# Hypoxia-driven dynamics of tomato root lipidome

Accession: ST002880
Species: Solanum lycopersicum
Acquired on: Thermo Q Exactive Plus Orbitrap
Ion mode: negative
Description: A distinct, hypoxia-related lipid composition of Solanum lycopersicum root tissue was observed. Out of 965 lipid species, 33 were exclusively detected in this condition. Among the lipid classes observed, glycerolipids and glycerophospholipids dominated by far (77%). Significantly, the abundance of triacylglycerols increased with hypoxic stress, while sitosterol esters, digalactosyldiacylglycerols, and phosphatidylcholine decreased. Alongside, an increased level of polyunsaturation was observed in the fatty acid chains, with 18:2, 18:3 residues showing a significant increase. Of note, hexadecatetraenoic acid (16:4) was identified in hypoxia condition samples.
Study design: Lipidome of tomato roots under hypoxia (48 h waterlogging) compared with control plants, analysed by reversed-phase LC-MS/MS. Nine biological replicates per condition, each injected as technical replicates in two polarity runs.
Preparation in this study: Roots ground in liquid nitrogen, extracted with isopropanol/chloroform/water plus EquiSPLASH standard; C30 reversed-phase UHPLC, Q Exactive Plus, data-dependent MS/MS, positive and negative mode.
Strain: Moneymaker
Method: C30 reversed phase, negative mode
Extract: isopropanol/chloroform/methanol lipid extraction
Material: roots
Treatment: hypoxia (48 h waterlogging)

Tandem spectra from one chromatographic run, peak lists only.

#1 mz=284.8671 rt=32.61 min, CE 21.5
[70.993:45]
[70.997:49]
[112.984:124]
[158.889:102]
[252.877:999]

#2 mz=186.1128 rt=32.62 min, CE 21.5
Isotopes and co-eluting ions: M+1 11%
[112.984:26]
[125.096:580]
[142.897:115]
[158.892:168]
[186.113:999]

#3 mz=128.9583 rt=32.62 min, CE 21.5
[65.960:195]
[85.028:999]
[100.013:192]
[101.023:331]

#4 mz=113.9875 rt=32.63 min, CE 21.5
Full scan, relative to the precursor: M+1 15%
[59.049:67]
[68.994:999]
[69.998:854]
[113.988:152]

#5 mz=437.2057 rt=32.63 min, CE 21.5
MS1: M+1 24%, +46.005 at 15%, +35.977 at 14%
[68.994:90]
[112.984:999]

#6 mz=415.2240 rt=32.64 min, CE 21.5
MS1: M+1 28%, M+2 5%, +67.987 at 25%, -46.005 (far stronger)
[105.983:593]
[112.984:906]
[212.912:999]
[220.068:615]

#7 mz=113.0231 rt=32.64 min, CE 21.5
[68.994:999]

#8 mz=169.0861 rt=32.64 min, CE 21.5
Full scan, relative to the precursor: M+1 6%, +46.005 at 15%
[71.049:95]
[97.064:90]
[125.059:137]
[125.096:999]
[169.086:500]

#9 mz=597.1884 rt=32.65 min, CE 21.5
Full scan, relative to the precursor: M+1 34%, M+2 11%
[100.932:220]
[112.984:191]
[115.919:415]
[158.974:999]

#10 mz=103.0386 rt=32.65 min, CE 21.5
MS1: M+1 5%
[57.033:999]
[59.049:263]
[61.987:51]
[66.915:54]
[103.038:258]

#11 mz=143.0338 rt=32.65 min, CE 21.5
[88.068:599]
[98.938:664]
[99.044:644]
[113.925:901]
[143.034:999]

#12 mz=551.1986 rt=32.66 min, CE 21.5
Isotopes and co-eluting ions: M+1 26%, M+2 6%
[68.994:94]
[112.984:999]

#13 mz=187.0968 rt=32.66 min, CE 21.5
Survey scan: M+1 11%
[59.012:24]
[99.924:37]
[115.919:37]
[125.096:517]
[126.099:36]
[142.897:105]
[143.898:144]
[158.892:150]
[159.893:188]
[187.097:999]

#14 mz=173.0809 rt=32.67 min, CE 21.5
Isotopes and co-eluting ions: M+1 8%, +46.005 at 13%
[59.012:55]
[76.957:38]
[78.953:49]
[111.080:643]
[112.984:115]
[127.112:39]
[129.091:61]
[155.070:35]
[156.893:40]
[173.081:999]

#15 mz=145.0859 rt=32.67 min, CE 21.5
[83.049:333]
[86.995:44]
[99.080:225]
[99.924:56]
[100.932:475]
[101.059:407]
[115.919:999]
[116.919:122]
[116.927:50]
[145.086:381]

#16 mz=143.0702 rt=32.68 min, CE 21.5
[61.987:122]
[69.982:999]
[98.938:100]
[99.043:132]
[111.111:98]
[113.925:155]
[143.070:136]

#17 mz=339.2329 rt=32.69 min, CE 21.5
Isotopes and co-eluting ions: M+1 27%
[163.111:39]
[339.233:999]

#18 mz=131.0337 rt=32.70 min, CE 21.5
[85.064:434]
[87.044:999]
[113.023:187]
[113.925:299]
[131.034:531]

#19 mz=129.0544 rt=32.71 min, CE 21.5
[61.987:213]
[85.028:999]
[101.023:576]
[129.054:455]

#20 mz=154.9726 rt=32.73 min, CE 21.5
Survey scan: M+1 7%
[58.990:96]
[60.986:243]
[68.994:154]
[112.984:999]

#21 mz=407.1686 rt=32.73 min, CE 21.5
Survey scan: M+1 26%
[68.994:89]
[112.984:999]

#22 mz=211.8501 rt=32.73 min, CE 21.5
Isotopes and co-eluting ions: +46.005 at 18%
[167.107:43]
[179.858:999]
[180.858:468]
[211.848:145]

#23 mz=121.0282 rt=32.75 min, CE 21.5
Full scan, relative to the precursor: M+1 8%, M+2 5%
[61.987:20]
[70.939:78]
[70.943:41]
[88.942:18]
[94.028:53]
[121.028:999]

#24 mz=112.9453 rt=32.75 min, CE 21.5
[68.994:999]

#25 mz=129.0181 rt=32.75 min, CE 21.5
[61.987:333]
[85.028:999]
[101.023:329]
[129.018:854]

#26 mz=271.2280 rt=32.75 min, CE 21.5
[68.994:47]
[71.027:73]
[112.984:999]
[271.228:827]

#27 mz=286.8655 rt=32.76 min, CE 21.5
[112.984:130]
[160.888:95]
[254.875:999]
[254.902:52]

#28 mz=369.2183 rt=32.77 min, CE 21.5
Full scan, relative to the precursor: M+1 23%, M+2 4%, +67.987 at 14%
[59.013:53]
[70.085:236]
[70.090:236]
[112.984:56]
[158.123:50]
[159.156:48]
[180.113:52]
[232.987:364]
[233.166:643]
[295.181:999]

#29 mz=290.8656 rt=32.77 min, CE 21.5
[164.888:96]
[258.876:999]

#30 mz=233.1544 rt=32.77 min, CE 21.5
[70.946:53]
[112.984:105]
[138.999:372]
[157.884:54]
[158.892:60]
[159.893:70]
[188.942:70]
[200.939:203]
[201.940:198]
[233.152:999]
